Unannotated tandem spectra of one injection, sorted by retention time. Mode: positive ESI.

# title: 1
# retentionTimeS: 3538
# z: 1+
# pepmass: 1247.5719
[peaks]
- 362.1120   91
- 363.1195   36
- 401.1719   5
- 431.1824   100
- 432.1860   5

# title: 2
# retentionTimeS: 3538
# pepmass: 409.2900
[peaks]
- 69.0705   16
- 323.1272   100
- 324.1306   8
- 335.1271   57
- 336.1306   5
- 349.1429   17
- 391.1896   94
- 392.1931   10

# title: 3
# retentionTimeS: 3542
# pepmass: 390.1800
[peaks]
- 69.0705   7
- 323.1273   40
- 335.1271   100
- 349.1429   26
- 390.1779   15

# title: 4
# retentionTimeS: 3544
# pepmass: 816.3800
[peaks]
- 323.1272   42
- 335.1271   15
- 391.1893   100

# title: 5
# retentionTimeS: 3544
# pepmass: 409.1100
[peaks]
- 69.0705   16
- 323.1270   100
- 335.1269   56
- 349.1427   17
- 391.1894   95

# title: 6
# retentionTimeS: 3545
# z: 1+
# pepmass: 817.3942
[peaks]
- 323.1275   39
- 335.1274   15
- 391.1899   100
- 392.1934   8

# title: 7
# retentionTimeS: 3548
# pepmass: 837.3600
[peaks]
- 362.1120   100
- 363.1193   32
- 391.1900   6
- 401.1719   4
- 429.1669   13
- 431.1825   55
- 432.1860   5

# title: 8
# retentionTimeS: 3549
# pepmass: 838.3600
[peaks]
- 362.1121   100
- 363.1191   34
- 431.1826   55
- 432.1860   5

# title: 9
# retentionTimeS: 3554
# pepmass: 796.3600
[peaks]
- 323.1276   10
- 335.1275   4
- 389.1744   100
- 390.1778   22
- 391.1901   24

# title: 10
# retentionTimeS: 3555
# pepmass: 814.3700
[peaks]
- 323.1276   10
- 389.1744   100
- 390.1778   24
- 391.1901   26

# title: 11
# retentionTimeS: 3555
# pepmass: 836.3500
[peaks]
- 362.1122   46
- 363.1201   14
- 429.1671   100
- 430.1704   32
- 431.1827   28

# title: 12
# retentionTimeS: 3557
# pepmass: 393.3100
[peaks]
- 69.0706   9
- 323.1276   9
- 324.1309   38
- 325.1337   8
- 335.1275   18
- 336.1307   100
- 337.1335   23
- 349.1428   4
- 350.1465   28
- 351.1495   7
- 393.3142   8

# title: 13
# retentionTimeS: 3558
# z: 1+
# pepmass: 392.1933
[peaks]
- 69.0700   5
- 323.1277   33
- 324.1312   10
- 335.1276   83
- 336.1310   26
- 349.1434   23
- 350.1469   7
- 392.1936   100

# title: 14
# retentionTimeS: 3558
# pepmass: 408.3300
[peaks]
- 69.0706   14
- 323.1275   95
- 335.1274   54
- 349.1432   16
- 389.1745   13
- 390.1779   7
- 391.1899   100
- 408.3259   4

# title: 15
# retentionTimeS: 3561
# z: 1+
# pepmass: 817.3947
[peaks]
- 323.1275   41
- 324.1309   4
- 335.1275   16
- 389.1745   6
- 390.1780   7
- 391.1900   100
- 392.1936   14

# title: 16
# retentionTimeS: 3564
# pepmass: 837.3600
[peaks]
- 362.1123   100
- 363.1197   31
- 429.1673   25
- 430.1707   19
- 431.1829   57
- 432.1866   4

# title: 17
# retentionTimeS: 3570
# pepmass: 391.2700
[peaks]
- 69.0706   8
- 323.1276   40
- 324.1311   4
- 335.1275   100
- 336.1310   11
- 349.1432   28

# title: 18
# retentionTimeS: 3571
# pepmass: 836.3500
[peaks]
- 362.1123   53
- 363.1201   17
- 429.1671   100
- 430.1707   31
- 431.1829   34

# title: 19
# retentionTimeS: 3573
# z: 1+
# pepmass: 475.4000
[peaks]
- 69.0706   6
- 153.0034   13
- 155.0190   14
- 171.0140   100
- 221.1024   7
- 223.1180   16
- 239.1129   56
- 257.1900   4
- 307.2632   7
- 309.2789   5
- 364.1188   5
- 381.3153   10
- 389.1749   4
- 391.3056   33
- 407.3007   6
- 475.4001   33

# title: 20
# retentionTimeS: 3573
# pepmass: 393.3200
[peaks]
- 69.0706   10
- 268.1820   9
- 323.1276   9
- 324.1310   39
- 325.1337   8
- 335.1275   19
- 336.1308   100
- 337.1337   23
- 349.1427   4
- 350.1465   29
- 351.1497   6
- 393.3147   29

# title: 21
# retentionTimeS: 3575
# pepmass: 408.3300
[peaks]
- 69.0706   14
- 323.1277   91
- 335.1276   51
- 349.1433   15
- 389.1747   7
- 391.1902   100
- 408.3260   6

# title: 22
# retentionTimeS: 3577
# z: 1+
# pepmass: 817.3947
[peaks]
- 323.1277   40
- 335.1276   16
- 391.1902   100
- 392.1937   11

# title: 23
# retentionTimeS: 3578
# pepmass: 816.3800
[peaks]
- 323.1276   40
- 335.1276   16
- 389.1746   30
- 390.1780   11
- 391.1901   100
- 392.1935   11

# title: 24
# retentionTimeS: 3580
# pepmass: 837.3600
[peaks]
- 362.1121   100
- 363.1196   32
- 429.1671   20
- 430.1705   11
- 431.1828   57

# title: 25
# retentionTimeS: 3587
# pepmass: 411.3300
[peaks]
- 69.0705   19
- 70.0739   4
- 323.1276   24
- 324.1308   96
- 325.1335   21
- 335.1274   13
- 336.1307   67
- 337.1335   16
- 350.1464   17
- 392.1933   100
- 393.1961   29

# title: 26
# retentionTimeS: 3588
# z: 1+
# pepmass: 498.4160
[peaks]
- 153.0034   16
- 155.0191   15
- 171.0140   100
- 221.1024   10
- 223.1181   14
- 239.1129   52
- 391.3058   28
- 407.3008   7
- 475.3999   24

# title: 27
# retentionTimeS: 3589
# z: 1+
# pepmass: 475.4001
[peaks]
- 69.0707   4
- 153.0034   13
- 155.0191   17
- 171.0140   100
- 221.1023   9
- 223.1180   16
- 239.1129   58
- 307.2631   6
- 309.2789   8
- 364.1186   6
- 381.3151   6
- 391.3058   34
- 407.3007   7
- 475.4002   37

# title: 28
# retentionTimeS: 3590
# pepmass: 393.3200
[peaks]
- 69.0706   11
- 268.1821   4
- 323.1278   7
- 324.1310   30
- 325.1339   6
- 335.1276   18
- 336.1309   100
- 337.1338   20
- 350.1466   22
- 351.1496   5
- 393.3147   17

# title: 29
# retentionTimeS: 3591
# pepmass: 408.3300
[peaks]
- 69.0706   15
- 323.1275   97
- 335.1274   70
- 349.1432   15
- 389.1746   6
- 391.1900   100
- 408.3258   6

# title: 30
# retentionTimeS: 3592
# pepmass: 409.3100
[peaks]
- 69.0705   16
- 323.1274   100
- 324.1309   10
- 335.1273   72
- 336.1308   7
- 349.1431   16
- 391.1899   94
- 392.1933   13

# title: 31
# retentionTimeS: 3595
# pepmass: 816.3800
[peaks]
- 184.0733   4
- 323.1275   41
- 335.1274   25
- 389.1743   40
- 390.1778   14
- 391.1899   100
- 392.1933   12

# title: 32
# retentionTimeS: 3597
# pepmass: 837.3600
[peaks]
- 362.1119   100
- 363.1194   31
- 429.1668   23
- 430.1703   10
- 431.1824   57

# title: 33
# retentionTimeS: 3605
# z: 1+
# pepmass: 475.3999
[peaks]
- 153.0033   9
- 155.0190   16
- 171.0139   100
- 221.1020   4
- 223.1179   16
- 239.1127   59
- 309.2785   12
- 391.3054   31
- 407.3005   6
- 475.3996   32

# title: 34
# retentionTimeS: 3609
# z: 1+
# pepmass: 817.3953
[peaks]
- 323.1274   42
- 324.1309   6
- 335.1274   20
- 389.1744   30
- 390.1778   34
- 391.1900   100
- 392.1935   17

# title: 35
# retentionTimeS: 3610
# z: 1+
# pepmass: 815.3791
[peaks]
- 184.0734   6
- 323.1277   12
- 335.1277   6
- 389.1745   100
- 390.1780   24
- 391.1905   31

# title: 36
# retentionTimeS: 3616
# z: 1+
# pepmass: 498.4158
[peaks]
- 153.0033   15
- 155.0190   16
- 171.0139   100
- 221.1022   10
- 223.1179   14
- 239.1127   51
- 391.3055   27
- 407.3005   6
- 475.3995   22

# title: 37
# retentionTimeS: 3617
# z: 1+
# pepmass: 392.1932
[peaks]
- 69.0706   9
- 149.0233   4
- 323.1278   32
- 324.1311   9
- 335.1274   92
- 336.1309   30
- 349.1438   22
- 350.1468   8
- 373.1700   4
- 392.1937   100

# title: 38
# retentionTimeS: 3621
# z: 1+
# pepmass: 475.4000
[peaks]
- 153.0033   13
- 155.0190   16
- 171.0139   100
- 221.1022   6
- 223.1179   17
- 239.1128   60
- 309.2785   10
- 391.3055   34
- 407.3005   7
- 475.3997   34

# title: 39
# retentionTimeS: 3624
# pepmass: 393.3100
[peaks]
- 69.0700   12
- 323.1277   8
- 324.1308   34
- 325.1337   7
- 335.1274   18
- 336.1307   100
- 337.1335   20
- 350.1465   26
- 351.1495   6
- 375.3042   5
- 393.3148   18

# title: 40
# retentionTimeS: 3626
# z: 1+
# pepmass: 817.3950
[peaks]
- 323.1277   43
- 324.1310   5
- 335.1276   18
- 349.1432   4
- 389.1747   18
- 390.1781   19
- 391.1902   100
- 392.1937   14

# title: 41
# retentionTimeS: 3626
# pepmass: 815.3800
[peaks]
- 184.0733   10
- 323.1276   16
- 335.1275   7
- 389.1743   100
- 390.1778   17
- 391.1901   39

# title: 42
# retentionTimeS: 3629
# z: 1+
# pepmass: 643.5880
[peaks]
- 153.0033   18
- 155.0190   16
- 171.0139   100
- 389.2900   6
- 391.3055   68
- 392.3080   4
- 407.3006   18
- 643.5869   18

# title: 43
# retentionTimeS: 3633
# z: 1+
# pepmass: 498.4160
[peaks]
- 153.0033   15
- 155.0190   16
- 171.0139   100
- 221.1022   9
- 223.1179   12
- 239.1127   50
- 391.3055   29
- 407.3004   6
- 475.3995   23

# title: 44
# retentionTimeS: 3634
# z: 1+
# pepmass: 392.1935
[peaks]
- 69.0698   5
- 149.0222   4
- 323.1277   32
- 324.1311   9
- 335.1275   89
- 336.1309   28
- 349.1434   22
- 350.1467   7
- 392.1935   100

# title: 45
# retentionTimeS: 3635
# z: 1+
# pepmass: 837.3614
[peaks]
- 362.1123   100
- 363.1197   31
- 401.1724   5
- 429.1673   39
- 430.1707   22
- 431.1829   60

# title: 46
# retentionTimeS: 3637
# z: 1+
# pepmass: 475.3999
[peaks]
- 153.0034   9
- 155.0190   15
- 171.0139   100
- 221.1022   5
- 223.1180   16
- 239.1128   61
- 309.2787   12
- 391.3057   33
- 407.3007   7
- 475.3997   32

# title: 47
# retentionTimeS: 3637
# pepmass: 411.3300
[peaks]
- 69.0706   27
- 70.0740   4
- 83.0861   4
- 191.1066   21
- 323.1276   23
- 324.1309   94
- 325.1337   21
- 335.1275   12
- 336.1308   55
- 337.1336   13
- 350.1465   16
- 351.1495   4
- 392.1934   100
- 393.1964   30
- 393.3148   15
- 411.3256   17

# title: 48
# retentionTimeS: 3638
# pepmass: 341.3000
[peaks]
- 323.1274   100
- 324.1309   15
- 341.3047   16

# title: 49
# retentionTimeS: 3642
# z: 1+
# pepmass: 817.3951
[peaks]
- 69.0706   4
- 323.1274   41
- 335.1274   17
- 389.1744   11
- 390.1778   13
- 391.1899   100
- 392.1934   12

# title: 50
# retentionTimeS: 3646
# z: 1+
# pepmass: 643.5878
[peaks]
- 153.0033   18
- 155.0190   16
- 171.0139   100
- 389.2897   5
- 391.3055   66
- 392.3082   5
- 407.3005   17
- 643.5872   18

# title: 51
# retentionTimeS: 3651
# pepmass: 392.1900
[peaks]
- 69.0702   7
- 149.0233   4
- 323.1276   33
- 324.1310   10
- 335.1275   89
- 336.1309   28
- 349.1434   23
- 350.1466   8
- 392.1934   100

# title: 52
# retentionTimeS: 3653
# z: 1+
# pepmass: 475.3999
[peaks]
- 153.0034   11
- 155.0190   16
- 171.0139   100
- 221.1019   5
- 223.1180   18
- 239.1129   61
- 309.2787   10
- 391.3057   34
- 407.3008   5
- 475.3997   35

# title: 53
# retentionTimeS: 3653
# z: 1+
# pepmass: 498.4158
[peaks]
- 153.0034   16
- 155.0190   15
- 171.0139   100
- 221.1022   9
- 223.1178   14
- 239.1128   52
- 391.3056   27
- 407.3007   5
- 475.3995   24

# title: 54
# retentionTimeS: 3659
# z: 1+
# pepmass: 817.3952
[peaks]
- 323.1276   41
- 335.1276   17
- 389.1746   7
- 390.1782   8
- 391.1901   100
- 392.1936   12

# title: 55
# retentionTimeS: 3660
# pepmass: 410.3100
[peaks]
- 69.0706   25
- 323.1276   100
- 324.1310   35
- 335.1275   58
- 336.1309   21
- 349.1432   17
- 350.1467   6
- 391.1901   88
- 392.1935   42

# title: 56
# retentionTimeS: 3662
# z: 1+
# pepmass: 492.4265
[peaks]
- 89.0603   4
- 171.0139   28
- 221.1024   6
- 223.1180   10
- 239.1128   40
- 297.2788   7
- 311.2944   7
- 391.3056   25
- 407.3005   6
- 450.3057   4
- 451.3180   8
- 457.3884   7
- 475.3995   100
- 476.4020   8

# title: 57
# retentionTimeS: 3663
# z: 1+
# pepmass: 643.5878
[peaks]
- 153.0033   19
- 155.0190   15
- 171.0139   100
- 389.2897   5
- 391.3055   68
- 392.3083   5
- 407.3004   17
- 643.5864   18

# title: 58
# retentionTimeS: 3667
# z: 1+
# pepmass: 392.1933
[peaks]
- 69.0701   8
- 149.0233   7
- 323.1276   35
- 324.1308   9
- 335.1274   88
- 336.1308   26
- 349.1432   23
- 350.1466   7
- 392.1934   100

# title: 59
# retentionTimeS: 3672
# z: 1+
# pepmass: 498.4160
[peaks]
- 153.0033   15
- 155.0190   17
- 171.0139   100
- 221.1022   9
- 223.1180   13
- 239.1127   52
- 391.3055   27
- 407.3004   6
- 475.3995   24

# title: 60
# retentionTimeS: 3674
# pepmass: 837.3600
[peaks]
- 362.1121   100
- 363.1195   35
- 429.1669   25
- 429.2099   4
- 430.1701   12
- 431.1827   60
- 432.1868   5

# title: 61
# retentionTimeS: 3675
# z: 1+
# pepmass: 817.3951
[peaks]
- 323.1276   40
- 335.1275   16
- 389.1747   7
- 390.1783   8
- 391.1901   100
- 392.1936   11

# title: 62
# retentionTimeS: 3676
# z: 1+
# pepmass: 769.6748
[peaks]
- 89.0603   15
- 132.9051   7
- 133.0860   12
- 184.0733   67
- 197.0118   13
- 198.9909   7
- 213.0065   24
- 214.9855   22
- 229.0015   80
- 232.9961   15
- 247.0118   29
- 267.0892   10
- 281.1056   16
- 283.0846   8
- 297.1008   9
- 299.0796   6
- 311.2943   71
- 312.2977   9
- 435.2778   14
- 449.2939   9
- 451.2724   9
- 769.6740   100

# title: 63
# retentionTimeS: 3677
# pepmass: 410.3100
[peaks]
- 69.0706   26
- 323.1275   100
- 324.1309   36
- 335.1274   55
- 336.1308   21
- 349.1431   17
- 350.1466   7
- 391.1900   87
- 392.1933   40
- 410.3133   5

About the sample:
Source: Aspergillus nidulans
Mass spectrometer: Q Exactive
Study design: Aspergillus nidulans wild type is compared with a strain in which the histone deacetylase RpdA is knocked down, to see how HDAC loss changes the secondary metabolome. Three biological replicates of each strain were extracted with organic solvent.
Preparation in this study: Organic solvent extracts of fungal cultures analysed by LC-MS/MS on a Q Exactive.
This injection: extract: organic solvent extract; genotype: wild type; strain: FGSC A4
Title: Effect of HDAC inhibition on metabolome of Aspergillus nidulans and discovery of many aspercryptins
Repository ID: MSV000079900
